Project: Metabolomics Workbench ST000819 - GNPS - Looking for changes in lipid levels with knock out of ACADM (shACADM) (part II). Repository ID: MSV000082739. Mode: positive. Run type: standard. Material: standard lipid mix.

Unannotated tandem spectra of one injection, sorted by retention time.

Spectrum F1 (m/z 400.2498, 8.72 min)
400.2483 656
383.2768 158
383.2066 83
271.1533 130
88.1127 999
74.0985 52

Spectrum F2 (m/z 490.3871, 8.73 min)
490.3855 999
473.3055 22
455.3730 41
455.3422 100
455.2830 28
395.2330 23
391.2779 26
100.1134 509
88.1146 37
83.0868 27

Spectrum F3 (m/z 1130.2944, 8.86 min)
1130.2880 999
519.1367 24
503.1058 19
445.1169 116
429.0871 68
371.0998 159
355.0681 96
341.0160 30
281.0494 22
266.9978 10

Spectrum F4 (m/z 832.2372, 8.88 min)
832.2340 999
815.2097 23
577.1234 40
503.1057 78
429.0874 80
415.0356 50
355.0684 363
341.0169 49
281.0499 132
221.0833 75

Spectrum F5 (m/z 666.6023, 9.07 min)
666.6008 999
649.6164 55
649.5322 28
631.5366 89
622.8323 19
606.7974 15
565.4112 15
551.5036 63
102.1294 20
88.1160 17

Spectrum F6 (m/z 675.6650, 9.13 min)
675.6632 303
658.6365 77
640.6259 999
360.3510 731

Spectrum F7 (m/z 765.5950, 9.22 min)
765.5942 986
703.6016 116
683.6253 73
680.6169 999
580.5328 126

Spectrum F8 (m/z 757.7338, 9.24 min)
757.7403 999
697.5859 377
696.5733 29
637.5201 15
416.3046 15
397.2885 22
338.2443 102
337.2401 149
100.1130 236

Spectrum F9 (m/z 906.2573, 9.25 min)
906.2512 999
889.2267 32
503.1050 41
429.0865 334
415.0347 24
355.0685 235
341.0164 88
295.1021 29
281.0500 81
221.0832 70

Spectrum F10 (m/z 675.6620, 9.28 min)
675.6638 124
640.6262 999
360.3514 147

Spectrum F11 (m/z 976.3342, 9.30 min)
976.3323 999
958.1225 10
940.4068 18
916.4730 10
916.4057 11
916.3892 12
916.0303 17
911.4954 27
680.6261 11
88.1133 221

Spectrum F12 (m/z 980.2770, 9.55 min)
980.2744 999
963.2516 34
503.1070 173
429.0880 200
415.0361 34
355.0693 131
341.0175 57
295.1028 26
281.0505 119
221.0836 57

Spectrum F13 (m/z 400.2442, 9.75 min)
400.2489 511
383.2778 83
271.1570 87
132.1380 48
102.1287 40
88.1126 999

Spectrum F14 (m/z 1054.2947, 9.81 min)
1054.2894 999
1037.2662 43
577.1237 32
503.1056 102
429.0870 113
355.0685 180
341.0164 32
295.1019 24
281.0499 84
221.0832 52

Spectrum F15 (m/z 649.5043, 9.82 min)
589.8245 48
562.3987 999
88.1132 147

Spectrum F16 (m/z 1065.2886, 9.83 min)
1065.2751 999
519.1381 19
447.1133 19
445.1237 59
431.0847 25
429.0831 56
371.0971 145
355.0688 100
341.0175 52
281.0499 32

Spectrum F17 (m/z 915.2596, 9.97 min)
915.2604 999
503.1053 56
445.1183 217
429.0882 200
371.1002 428
355.0691 434
341.0157 120
297.0818 58
281.0492 149
266.9975 52

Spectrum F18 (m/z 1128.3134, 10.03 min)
1128.3073 999
1111.2838 49
577.1237 19
503.1060 60
429.0873 150
355.0689 133
341.0171 27
295.1026 23
281.0505 53
221.0838 42

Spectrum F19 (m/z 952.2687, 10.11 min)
952.2712 999
845.5468 64
503.1100 51
445.1188 182
429.0853 206
371.1004 356
355.0686 343
341.0172 92
297.0826 45
281.0514 92

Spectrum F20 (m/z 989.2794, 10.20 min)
989.2801 999
503.1066 50
445.1151 190
429.0881 176
371.1004 349
355.0683 335
341.0181 106
281.0503 91
266.9988 33
223.0631 29

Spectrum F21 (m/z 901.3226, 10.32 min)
901.3135 999
613.8892 92
612.8833 151
597.8593 151
596.8547 283
595.8492 16

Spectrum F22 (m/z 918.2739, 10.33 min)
614.8972 254
613.8885 999
612.8840 254

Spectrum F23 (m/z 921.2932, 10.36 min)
921.3060 999
616.9003 235
615.8974 260
614.8943 164
613.8912 49

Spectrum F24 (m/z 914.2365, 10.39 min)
613.8902 244
612.8839 546
611.8773 836
610.8715 999
609.8646 928
608.8601 125

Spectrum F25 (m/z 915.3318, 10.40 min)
915.3301 999
614.8950 37
613.8901 251
612.8834 484
611.8774 618
610.8709 606
609.8665 108

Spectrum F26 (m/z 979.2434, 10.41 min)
979.2488 999
976.2241 13
943.7902 19
921.2910 284
920.2975 60
919.2810 50
88.1127 32

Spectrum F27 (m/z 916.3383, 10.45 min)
916.3354 999
614.8923 18
613.8902 162
612.8844 392
611.8777 433
610.8706 48

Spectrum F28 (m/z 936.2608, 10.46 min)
631.9254 999
630.9247 787
629.9174 252
615.9008 332
614.8935 430
613.8843 146

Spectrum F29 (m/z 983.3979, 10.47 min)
983.4010 999
966.2534 59
925.3276 57
924.3156 38
923.3879 49
923.3413 76
923.3027 51
923.2260 57
431.0801 39
88.1141 68

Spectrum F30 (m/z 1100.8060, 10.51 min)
1100.8081 999
503.1049 29
445.1176 105
429.0871 97
372.1002 36
371.1003 185
356.0681 35
355.0687 168
341.0160 50
281.0498 51

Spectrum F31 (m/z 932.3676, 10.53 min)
932.3646 999
630.9257 8
629.9140 62
628.9111 173
627.9047 205
626.8979 19
613.8907 37
612.8831 87
611.8762 88

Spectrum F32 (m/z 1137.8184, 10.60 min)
1137.8173 999
503.1053 32
445.1189 117
429.0864 105
372.1014 39
371.0995 201
356.0694 33
355.0685 175
341.0166 50
281.0500 48

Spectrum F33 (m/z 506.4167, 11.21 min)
506.4181 435
116.1435 999
88.1134 222

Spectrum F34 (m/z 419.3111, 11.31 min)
419.3153 999
384.3194 60
358.9550 44
293.1755 86
275.1640 122
149.0233 577
127.1490 97
88.1136 64
85.1028 63
71.0873 93

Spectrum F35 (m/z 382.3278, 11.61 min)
382.3317 717
365.3427 48
365.3009 74
365.2654 87
365.2285 44
347.2570 56
295.2049 88
116.1416 65
102.1289 175
88.1135 999

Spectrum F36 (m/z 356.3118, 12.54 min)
356.3134 736
339.3257 85
339.2889 65
339.2494 90
339.2041 120
253.1431 52
249.1837 87
227.1278 166
102.1285 232
88.1135 999

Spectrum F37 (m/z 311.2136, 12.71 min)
294.2060 999
293.2085 506
277.1784 143
276.1975 245
275.2007 165
265.2157 74
221.1159 435
210.1612 54
195.1714 120
88.1138 113

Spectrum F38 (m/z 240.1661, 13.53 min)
223.1551 289
223.1175 370
198.0868 196
195.1209 253
180.9769 605
177.0549 238
164.0786 219
149.0224 581
127.0860 999
85.0410 399

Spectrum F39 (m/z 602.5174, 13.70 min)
602.5138 999
212.1157 18
88.1132 418

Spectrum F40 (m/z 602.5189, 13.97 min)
602.5143 999
212.1148 20
88.1133 414

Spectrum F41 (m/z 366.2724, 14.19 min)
279.0923 999
201.0453 95
88.1133 530

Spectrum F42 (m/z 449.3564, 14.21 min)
59.0636 999

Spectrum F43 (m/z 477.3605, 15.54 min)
460.2831 999
442.3275 250
417.1881 149
417.1202 177
417.0506 205
394.2197 127
356.9547 155
250.1768 188
88.1134 158
59.0634 330

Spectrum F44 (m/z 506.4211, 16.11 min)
506.4184 642
116.1434 999
88.1134 360

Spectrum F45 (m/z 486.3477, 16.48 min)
486.3534 999
426.0583 18
426.0242 21
425.9903 21
399.2481 39
132.1375 27
102.1284 16
88.1134 344
59.0637 24

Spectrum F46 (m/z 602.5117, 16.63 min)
602.5156 999
88.1132 456

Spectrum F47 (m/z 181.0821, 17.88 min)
181.0856 999
164.0889 61
140.0007 294
121.1228 78
116.9841 51
99.0101 82
98.9749 566
71.9538 120
67.0545 39
54.9885 79

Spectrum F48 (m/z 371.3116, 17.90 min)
371.3142 691
354.2464 211
259.1877 180
241.1772 128
147.0648 193
129.0534 297
111.0436 134
102.1256 117
88.1120 300
59.0642 999

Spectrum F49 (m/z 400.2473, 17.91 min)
400.2479 592
383.3417 74
383.2770 158
383.2432 46
271.1506 112
132.1377 43
102.1275 47
88.1130 999
88.0774 73

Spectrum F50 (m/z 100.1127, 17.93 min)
100.1137 999
83.0877 738
58.0697 41
55.0577 872

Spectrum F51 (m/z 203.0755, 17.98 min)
203.0718 204
186.1138 181
168.1032 66
161.0660 75
151.0728 103
143.0547 999
143.0175 260
123.0786 116
101.0091 747
82.9991 865

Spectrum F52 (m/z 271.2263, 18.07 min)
254.2146 280
253.2131 999
235.2027 687
229.1470 317
229.1171 279
227.1483 265
217.1994 333
211.0611 328
210.9855 304
59.0623 431

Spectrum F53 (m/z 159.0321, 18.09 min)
159.0326 47
141.0907 121
98.9762 999
97.0672 91
71.9528 45
56.9700 40
54.9891 132

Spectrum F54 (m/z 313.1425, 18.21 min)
313.1403 561
296.2304 135
278.2184 71
239.0707 54
234.8886 44
205.0836 311
149.0226 999
91.0556 756
59.0638 81

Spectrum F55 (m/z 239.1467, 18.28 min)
222.1561 212
197.0908 251
180.9756 149
163.0741 999
155.0442 102
127.0507 148
105.0332 350
98.9756 180
88.1136 110
77.0423 87

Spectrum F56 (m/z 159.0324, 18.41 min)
159.0313 72
141.0910 114
98.9762 999
97.0658 85
71.9536 51
54.9886 125

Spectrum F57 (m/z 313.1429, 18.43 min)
313.1436 538
296.2285 190
296.2030 44
295.2202 70
278.2177 87
239.0681 50
205.0840 329
149.0227 999
91.0554 695
59.0631 73
